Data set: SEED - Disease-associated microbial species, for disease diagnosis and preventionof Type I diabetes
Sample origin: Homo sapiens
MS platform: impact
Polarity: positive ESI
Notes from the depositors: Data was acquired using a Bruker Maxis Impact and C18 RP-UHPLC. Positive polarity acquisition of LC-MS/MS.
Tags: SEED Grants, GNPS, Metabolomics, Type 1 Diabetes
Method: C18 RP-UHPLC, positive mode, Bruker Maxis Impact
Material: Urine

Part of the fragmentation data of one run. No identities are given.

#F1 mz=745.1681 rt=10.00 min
[262.2484,454]
[409.2606,130]
[438.2791,139]
[467.3031,161]
[496.3219,144]
[544.4987,154]
[721.4604,139]
[721.7968,134]
[725.4862,497]
[725.8207,395]
[726.1566,271]
[726.8105,269]
[727.1428,276]
[727.4773,141]
[741.4819,1832]
[741.8156,3035]
[742.1506,2163]
[742.4855,1162]
[742.8201,435]
[743.1509,170]
[743.4697,161]
[745.1691,10000]

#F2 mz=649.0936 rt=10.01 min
[142.9360,609]
[164.9176,2427]
[232.9047,807]
[337.0986,10000]
[338.1018,1315]
[629.0712,682]
[647.4495,753]
[649.0929,5850]

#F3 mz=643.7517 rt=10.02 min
[142.9358,526]
[164.9166,2310]
[226.9506,318]
[232.9036,613]
[313.1961,230]
[619.4065,731]
[619.7352,387]
[620.0842,417]
[631.4064,355]
[640.4344,1946]
[640.6528,294]
[640.9350,1691]
[641.4716,1264]
[641.8977,333]
[642.1475,314]
[643.7488,10000]

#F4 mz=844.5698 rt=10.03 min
[447.2856,71]
[505.3249,62]
[563.3687,66]
[621.4088,61]
[679.4514,58]
[737.4918,53]
[844.5695,10000]

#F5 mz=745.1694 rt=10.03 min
[262.2469,226]
[438.2823,122]
[447.2867,103]
[467.3018,158]
[496.3260,117]
[721.4662,177]
[721.7969,161]
[725.4883,309]
[725.8179,241]
[726.1548,213]
[726.8053,323]
[727.1393,267]
[727.4750,160]
[741.4815,1549]
[741.8159,2512]
[742.1506,2009]
[742.4858,1030]
[742.8214,291]
[743.1523,147]
[743.4678,253]
[745.1687,10000]

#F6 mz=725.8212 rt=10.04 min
[117.0895,184]
[409.2595,198]
[467.3047,145]
[496.3298,148]
[505.3226,153]
[679.4459,131]
[706.7872,299]
[707.1181,151]
[721.7896,154]
[722.1311,1265]
[722.4661,890]
[722.8007,352]
[722.9532,239]
[723.1357,250]
[723.2120,181]
[723.4489,1168]
[723.5582,235]
[723.7802,884]
[723.9600,179]
[724.1149,920]
[724.2409,350]
[725.8215,10000]

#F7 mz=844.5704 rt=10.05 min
[117.0899,56]
[175.1294,51]
[447.2854,70]
[505.3252,63]
[563.3689,60]
[621.4105,58]
[679.4521,62]
[844.5705,10000]

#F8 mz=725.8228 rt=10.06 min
[117.0881,206]
[233.1711,151]
[438.2812,165]
[496.3195,157]
[679.4515,136]
[703.1269,177]
[706.7885,234]
[707.1232,357]
[721.7972,417]
[722.1318,1847]
[722.4670,1411]
[722.7997,638]
[722.9609,218]
[723.1371,213]
[723.2159,289]
[723.4501,1414]
[723.5652,200]
[723.7145,244]
[723.7798,1431]
[723.9728,298]
[724.1160,1079]
[724.2435,394]
[725.8232,10000]

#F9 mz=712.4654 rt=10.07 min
[117.0879,239]
[142.9352,226]
[164.9180,585]
[175.1287,179]
[186.1216,177]
[232.9029,692]
[414.2948,365]
[415.3047,158]
[454.2851,1030]
[455.2858,323]
[645.4359,170]
[685.1002,164]
[688.4409,231]
[692.1095,460]
[692.4482,652]
[692.7772,310]
[708.4955,176]
[708.7710,339]
[709.1053,689]
[709.4549,908]
[709.6116,159]
[709.7335,634]
[709.7719,673]
[709.9762,605]
[710.1102,173]
[710.2229,350]
[710.5231,1499]
[712.4676,10000]

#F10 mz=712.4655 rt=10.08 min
[117.0893,327]
[131.0676,211]
[164.9174,402]
[232.9025,408]
[233.1713,202]
[366.1426,229]
[414.2940,458]
[454.2851,1381]
[455.2868,585]
[643.4192,207]
[645.4340,199]
[688.1065,201]
[692.1149,658]
[692.4489,484]
[692.7808,254]
[708.7724,518]
[708.9592,177]
[709.1070,887]
[709.4765,798]
[709.5458,389]
[709.7252,615]
[709.7759,573]
[709.9814,464]
[710.1128,239]
[710.2282,421]
[710.5213,1968]
[710.8022,186]
[712.4667,10000]

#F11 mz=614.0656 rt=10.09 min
[164.9195,303]
[216.9181,189]
[226.9472,315]
[307.3086,453]
[317.1644,301]
[359.2083,203]
[571.0445,256]
[590.0550,1553]
[590.3909,1159]
[590.7302,504]
[591.0602,220]
[591.3850,264]
[610.4998,281]
[610.8915,209]
[611.4306,425]
[612.4010,323]
[612.4738,360]
[614.0641,10000]

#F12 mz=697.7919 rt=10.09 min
[117.0912,407]
[226.9473,485]
[414.2968,173]
[627.4272,293]
[670.0897,220]
[670.7586,182]
[673.4403,210]
[677.4498,289]
[677.7662,330]
[678.1104,172]
[678.4494,171]
[679.1840,362]
[679.4404,352]
[694.0956,465]
[694.4313,1073]
[694.5679,322]
[694.7700,982]
[694.9700,575]
[695.1019,557]
[695.2153,413]
[695.4661,696]
[695.5161,609]
[695.7103,237]
[695.7701,215]
[695.9729,171]
[697.7900,10000]

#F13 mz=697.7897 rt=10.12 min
[117.0892,188]
[157.1010,154]
[158.9594,257]
[175.1328,165]
[226.9499,468]
[415.1981,176]
[417.2213,240]
[627.4230,327]
[673.4362,204]
[677.4266,423]
[677.7736,404]
[678.1035,302]
[679.1880,404]
[679.4391,202]
[679.6819,230]
[694.1057,436]
[694.4287,1034]
[694.6972,148]
[694.7646,620]
[694.9530,316]
[695.1051,358]
[695.2144,469]
[695.4687,670]
[695.7233,364]
[697.7902,10000]

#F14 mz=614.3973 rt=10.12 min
[142.9355,271]
[164.9155,266]
[216.9184,259]
[307.3045,358]
[317.1610,255]
[359.2116,517]
[550.4730,482]
[590.0527,1417]
[590.3914,1068]
[590.7272,638]
[611.4180,399]
[611.4583,533]
[611.9150,271]
[612.3886,560]
[612.4600,441]
[612.5032,326]
[612.5751,462]
[612.8875,386]
[614.3995,10000]

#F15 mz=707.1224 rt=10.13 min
[117.0870,269]
[157.1200,391]
[365.1297,4735]
[366.1338,955]
[454.2851,344]
[643.4199,1040]
[682.7759,2624]
[683.1151,2919]
[683.4514,1896]
[683.7800,755]
[690.1849,581]
[690.4419,459]
[703.4545,654]
[703.7139,330]
[703.9202,269]
[704.1259,267]
[704.2073,368]
[704.4474,490]
[704.5176,404]
[704.6879,306]
[704.9619,385]
[705.4776,1222]
[707.1232,10000]

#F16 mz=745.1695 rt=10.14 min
[117.0876,70]
[380.2401,86]
[389.2458,74]
[409.2577,88]
[438.2794,145]
[438.7824,57]
[447.2841,85]
[467.2997,131]
[467.8016,74]
[496.3226,108]
[496.8219,57]
[525.3439,75]
[554.3643,59]
[563.3727,73]
[621.4081,58]
[679.4471,68]
[721.4623,60]
[721.7986,70]
[725.4877,99]
[725.8240,86]
[737.4932,96]
[741.4789,143]
[741.8180,199]
[742.1511,164]
[742.4989,104]
[742.9948,69]
[743.4685,167]
[745.1696,10000]

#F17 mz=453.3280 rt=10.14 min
[187.0331,10000]
[188.0361,857]
[450.4015,416]
[453.3253,1229]

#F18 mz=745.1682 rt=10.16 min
[175.1292,54]
[380.2381,82]
[389.2447,55]
[409.2603,122]
[438.2806,158]
[447.2825,79]
[467.3008,109]
[467.8029,79]
[496.3227,117]
[496.8216,58]
[505.3285,65]
[525.3448,83]
[554.3625,67]
[583.3848,62]
[621.4096,62]
[679.4513,84]
[725.4816,61]
[737.4928,80]
[741.4826,125]
[741.8112,119]
[742.1528,83]
[742.4936,84]
[742.8008,53]
[743.0122,54]
[743.4700,122]
[743.5391,53]
[745.1684,10000]

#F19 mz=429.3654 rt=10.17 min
[90.9748,1107]
[149.0938,1169]
[158.9606,1257]
[163.1081,1406]
[165.0879,10000]
[166.0917,1108]
[175.1072,674]
[177.0874,2079]
[177.1224,409]
[191.1015,1569]
[205.1198,1732]
[219.1339,814]
[226.9490,779]
[233.1490,661]
[247.1647,473]
[429.3655,1768]

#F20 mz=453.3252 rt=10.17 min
[187.0326,10000]
[188.0368,1017]
[205.0446,807]
[450.4048,420]
[451.4026,593]
[453.3232,1247]

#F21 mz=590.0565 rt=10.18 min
[117.0893,73]
[142.9356,255]
[305.1683,66]
[333.2709,93]
[389.2444,62]
[447.2867,66]
[505.3141,55]
[563.3683,68]
[571.0402,55]
[587.3538,59]
[587.3934,96]
[587.4234,110]
[587.4880,86]
[587.5410,204]
[587.6236,143]
[587.8693,101]
[588.3973,90]
[588.4460,55]
[588.5497,152]
[590.0569,10000]

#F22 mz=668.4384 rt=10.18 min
[117.0896,415]
[158.9600,224]
[226.9479,414]
[648.1113,172]
[648.4220,405]
[648.7567,137]
[657.1704,153]
[665.4868,594]
[665.9056,133]
[666.1011,173]
[666.1622,242]
[666.4831,260]
[666.5261,233]
[668.4386,10000]

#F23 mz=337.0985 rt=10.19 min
[335.1768,1089]
[337.0980,10000]

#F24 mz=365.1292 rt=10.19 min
[90.9749,2512]
[105.0325,384]
[158.9604,1719]
[161.0158,258]
[226.9470,820]
[243.0929,695]
[365.1286,10000]

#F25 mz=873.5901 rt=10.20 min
[117.0899,53]
[175.1275,65]
[389.2413,56]
[447.2831,69]
[505.3237,86]
[563.3698,59]
[593.2671,58]
[621.4096,59]
[679.4486,72]
[871.5587,159]
[873.5897,10000]

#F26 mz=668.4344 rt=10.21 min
[158.9565,119]
[226.9456,213]
[294.2425,137]
[648.0840,573]
[648.4175,540]
[648.7530,370]
[649.0828,127]
[652.9084,152]
[664.4529,127]
[665.4615,694]
[665.5165,280]
[665.6628,208]
[666.4670,275]
[666.5103,232]
[666.6843,122]
[668.4365,10000]

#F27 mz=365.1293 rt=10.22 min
[90.9758,3860]
[158.9609,2356]
[226.9439,778]
[243.0961,1023]
[365.1299,10000]

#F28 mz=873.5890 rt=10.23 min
[186.1216,63]
[389.2432,60]
[447.2847,59]
[505.3285,63]
[563.3646,59]
[679.4465,61]
[871.5623,82]
[873.5895,10000]

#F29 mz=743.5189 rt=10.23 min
[380.2392,1205]
[389.2423,1517]
[409.2597,1665]
[438.2811,3130]
[447.2844,2480]
[467.2999,2177]
[467.8027,1898]
[496.3200,2112]
[505.3204,1324]
[525.3445,1956]
[525.8452,1440]
[554.3591,2136]
[563.3637,1162]
[583.3865,1143]
[621.4092,1738]
[679.4525,1779]
[717.4717,1143]
[737.4927,1714]
[740.4984,1174]
[740.8069,7969]
[741.1439,10000]
[741.4780,9956]
[741.8177,4260]

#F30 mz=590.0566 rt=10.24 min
[447.2877,76]
[590.0565,10000]

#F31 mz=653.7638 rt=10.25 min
[337.0991,10000]
[338.1015,2537]
[653.7644,7144]

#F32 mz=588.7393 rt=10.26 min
[117.0898,2252]
[142.9341,2476]
[313.1922,3083]
[331.2035,3169]
[333.1957,2412]
[333.2697,10000]
[389.2434,5977]
[409.2600,3416]
[447.2851,7676]
[505.3260,3982]
[563.3644,3777]

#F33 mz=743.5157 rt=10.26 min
[380.2383,1047]
[389.2434,1046]
[409.2608,1263]
[409.7626,748]
[438.2798,1738]
[438.7814,718]
[447.2838,974]
[467.3021,1433]
[467.8048,858]
[496.3214,1187]
[505.3286,804]
[525.3438,1146]
[554.3633,1066]
[554.8607,694]
[583.3862,867]
[679.4485,1047]
[717.1344,861]
[717.4722,703]
[737.4878,998]
[740.4510,878]
[740.8096,6841]
[741.1441,10000]
[741.4782,6050]
[741.8132,3564]

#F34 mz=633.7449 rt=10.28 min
[90.9754,357]
[117.0878,254]
[158.9612,955]
[209.1106,238]
[226.9466,1902]
[347.2086,323]
[349.1920,238]
[590.0533,478]
[590.3887,387]
[590.7297,241]
[609.4050,927]
[609.7387,821]
[610.0784,528]
[610.3990,202]
[630.6009,435]
[630.8960,188]
[631.1500,403]
[631.4004,567]
[631.4501,1281]
[631.6627,222]
[633.7453,10000]

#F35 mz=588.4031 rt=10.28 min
[117.0883,3801]
[313.1950,4045]
[331.2011,3438]
[333.2701,10000]
[351.2177,2937]
[371.2318,3003]
[380.2436,2827]
[389.2428,6953]
[409.7599,3315]
[438.2789,4561]
[447.2842,9321]
[505.3228,6670]
[563.3668,5415]
[585.3795,3003]

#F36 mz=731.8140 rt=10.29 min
[99.0783,200]
[108.0816,261]
[117.0887,356]
[137.1031,152]
[164.9174,160]
[175.1297,234]
[186.1222,163]
[233.1698,148]
[438.2819,204]
[447.2826,186]
[467.2979,168]
[496.3213,212]
[505.3255,237]
[563.3786,157]
[707.7989,152]
[711.4576,373]
[711.7974,371]
[712.1362,195]
[715.7134,205]
[728.1220,252]
[728.4529,953]
[728.7906,605]
[728.9748,183]
[729.1161,291]
[729.4584,475]
[729.5092,536]
[729.9473,214]
[731.8132,10000]

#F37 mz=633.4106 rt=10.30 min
[158.9620,768]
[209.1093,388]
[226.9476,1504]
[590.0543,322]
[590.3941,446]
[609.4012,833]
[609.7378,903]
[610.0651,544]
[610.4081,407]
[629.6085,285]
[630.0807,315]
[630.4713,283]
[630.5050,428]
[630.6055,312]
[630.9004,566]
[631.1460,704]
[631.4016,696]
[631.4688,1275]
[631.6432,340]
[631.9056,279]
[633.4115,10000]

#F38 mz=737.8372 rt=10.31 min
[117.0886,3372]
[313.1921,2754]
[380.2407,5312]
[389.2427,4204]
[409.2603,7334]
[409.7622,2966]
[438.2795,9077]
[438.7819,3826]
[447.2845,4343]
[467.3026,6973]
[467.8014,3899]
[496.3210,7480]
[496.8258,2839]
[505.3287,2917]
[525.3459,5073]
[525.8419,3296]
[554.3645,3987]
[583.3818,2474]
[679.4451,2900]
[711.7956,2389]
[712.1273,3279]
[716.8011,5161]
[717.1381,6919]
[717.4709,3472]
[734.4992,2649]
[735.4623,7700]
[735.7963,10000]
[736.1368,7744]

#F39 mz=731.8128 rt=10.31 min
[117.0886,445]
[175.1278,322]
[226.9464,244]
[313.1906,190]
[380.2387,210]
[409.2672,198]
[438.2803,212]
[447.2867,334]
[467.3064,190]
[496.3248,218]
[505.3266,199]
[679.4484,171]
[698.4706,171]
[707.4663,167]
[711.4600,460]
[711.7899,541]
[712.1256,440]
[712.4635,222]
[715.9526,206]
[728.1210,609]
[728.4495,660]
[728.5104,182]
[728.7874,372]
[729.1164,363]
[729.4561,423]
[729.5280,362]
[729.7021,180]
[731.8125,10000]

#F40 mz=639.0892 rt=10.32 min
[226.9437,320]
[337.1038,315]
[385.2292,466]
[590.3867,514]
[590.7213,343]
[618.7315,379]
[619.0662,376]
[624.3979,506]
[635.4103,774]
[635.5035,376]
[635.6536,2324]
[635.9122,1070]
[636.1497,322]
[636.4058,440]
[636.5218,944]
[636.6435,324]
[637.4440,317]
[637.4888,390]
[639.0892,10000]

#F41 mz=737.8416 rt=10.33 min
[186.1200,3157]
[371.2369,2791]
[380.2391,5332]
[389.2437,4749]
[409.2595,8828]
[409.7609,3030]
[438.2813,10000]
[438.7832,3621]
[447.2839,5469]
[467.3002,8496]
[467.7997,3462]
[496.3196,7031]
[496.8237,3982]
[505.3278,2688]
[525.3414,5361]
[525.8436,3096]
[554.3605,4619]
[554.8641,2402]
[583.3838,2937]
[691.4777,2844]
[711.4575,2427]
[716.8000,6372]
[717.1375,6187]
[717.4713,4380]
[717.8055,2272]
[735.4718,8071]
[735.8004,7974]
[736.1351,4341]

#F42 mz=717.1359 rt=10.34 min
[164.9188,198]
[226.9446,192]
[232.9026,136]
[233.1711,137]
[357.2706,140]
[564.4865,118]
[693.1088,122]
[696.7794,315]
[697.1163,230]
[697.4520,290]
[697.7823,150]
[704.6972,130]
[713.4577,321]
[713.5454,171]
[713.7069,131]
[713.7722,463]
[714.1113,350]
[714.4442,327]
[714.5324,215]
[714.9512,137]
[715.4578,1003]
[717.1365,10000]

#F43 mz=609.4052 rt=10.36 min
[142.9362,136]
[175.1267,81]
[337.0993,109]
[438.2787,86]
[447.2852,96]
[590.0545,422]
[590.3929,313]
[590.7255,193]
[606.4457,358]
[607.4534,220]
[607.8959,202]
[609.4041,10000]

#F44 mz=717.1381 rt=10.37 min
[117.0884,172]
[157.0993,111]
[175.1284,182]
[226.9463,117]
[232.9045,183]
[233.1752,133]
[313.1909,127]
[357.2735,201]
[696.7733,387]
[697.1224,529]
[697.4512,284]
[697.7941,168]
[698.1056,110]
[704.6948,141]
[704.9457,163]
[713.4427,304]
[713.5362,428]
[713.7791,266]
[714.1116,471]
[714.4383,163]
[714.5477,313]
[715.2107,113]
[715.4584,967]
[717.1362,10000]

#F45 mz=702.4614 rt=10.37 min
[226.9470,570]
[365.1273,953]
[417.2180,441]
[419.2451,1510]
[420.2454,334]
[564.4859,988]
[565.4948,246]
[669.4718,312]
[670.4725,166]
[682.1100,537]
[682.4393,505]
[682.6828,240]
[682.7784,318]
[682.9379,382]
[683.1781,230]
[698.4743,425]
[698.9790,2968]
[699.1084,384]
[699.4157,682]
[699.4810,2678]
[699.7612,158]
[699.9772,705]
[700.4755,836]
[700.6941,257]
[700.9443,395]
[702.4612,10000]

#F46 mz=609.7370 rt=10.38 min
[117.0889,98]
[380.2491,53]
[409.2572,95]
[447.2865,67]
[590.0558,267]
[590.3890,160]
[606.3861,98]
[606.4517,133]
[607.3749,91]
[607.4413,135]
[607.9044,152]
[608.0592,57]
[608.1560,118]
[609.7372,10000]

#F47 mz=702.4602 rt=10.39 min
[158.9610,225]
[226.9463,667]
[365.1288,782]
[415.1953,144]
[417.2201,368]
[419.2450,1262]
[420.2480,466]
[564.4872,922]
[565.4935,336]
[682.1094,328]
[682.4442,488]
[682.6823,289]
[682.7765,267]
[682.9376,427]
[683.1755,196]
[698.4720,280]
[698.9762,2164]
[699.0977,241]
[699.4779,2408]
[699.9772,429]
[700.4911,553]
[700.6923,230]
[700.9426,458]
[702.4619,10000]

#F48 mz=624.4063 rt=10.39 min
[477.9821,401]
[539.9954,944]
[622.0175,10000]
[624.4089,2147]

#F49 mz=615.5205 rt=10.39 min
[305.2396,372]
[307.1844,430]
[307.3057,202]
[308.2897,193]
[315.1506,233]
[317.1165,191]
[317.1662,1868]
[318.1704,218]
[333.2020,179]
[333.2707,1044]
[334.2690,201]
[590.0574,930]
[590.3922,976]
[590.7216,284]
[612.3528,183]
[612.3929,355]
[612.5054,287]
[612.5629,388]
[612.8934,2374]
[613.1411,2627]
[613.3351,428]
[613.3937,1877]
[613.4801,424]
[613.6395,920]
[613.7302,189]
[613.8974,447]
[615.5206,10000]

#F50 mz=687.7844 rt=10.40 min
[117.0907,146]
[226.9486,167]
[401.2195,562]
[402.2231,189]
[447.2856,153]
[564.4833,162]
[663.4344,260]
[663.7560,153]
[667.4330,457]
[667.7195,134]
[667.7784,264]
[668.0980,165]
[668.4349,154]
[671.4252,529]
[671.6737,437]
[671.9302,520]
[672.1801,195]
[684.4282,326]
[684.5332,164]
[685.1476,139]
[685.4384,433]
[685.4846,771]
[685.6720,463]
[685.7985,134]
[685.9288,698]
[686.1776,408]
[687.7866,10000]

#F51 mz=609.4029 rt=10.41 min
[447.2832,63]
[590.0537,72]
[606.4609,84]
[607.4593,88]
[609.4027,10000]
